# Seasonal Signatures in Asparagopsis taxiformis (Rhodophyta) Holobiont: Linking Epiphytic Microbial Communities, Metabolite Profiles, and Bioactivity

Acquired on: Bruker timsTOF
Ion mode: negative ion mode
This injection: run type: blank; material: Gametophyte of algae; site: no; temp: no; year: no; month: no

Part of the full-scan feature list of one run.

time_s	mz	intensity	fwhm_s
853	606.781	1.7e3	51
853	373.885	1.6e3	31
855	562.800	2.0e3	50
855	160.950	1.7e3	35
855	478.828	1.5e3	44
856	375.870	2.6e3	58
857	372.863	2.1e3	56
857	629.786	1.8e3	15
857	573.798	1.7e3	23
859	450.821	1.5e3	14
860	470.839	2.4e3	62
860	556.804	2.2e3	44
861	559.816	1.5e3	10
865	576.804	1.7e3	44
865	564.794	1.7e3	58
866	410.826	1.6e3	7
866	426.842	1.6e3	27
868	381.871	2.2e3	50
873	436.842	1.9e3	61
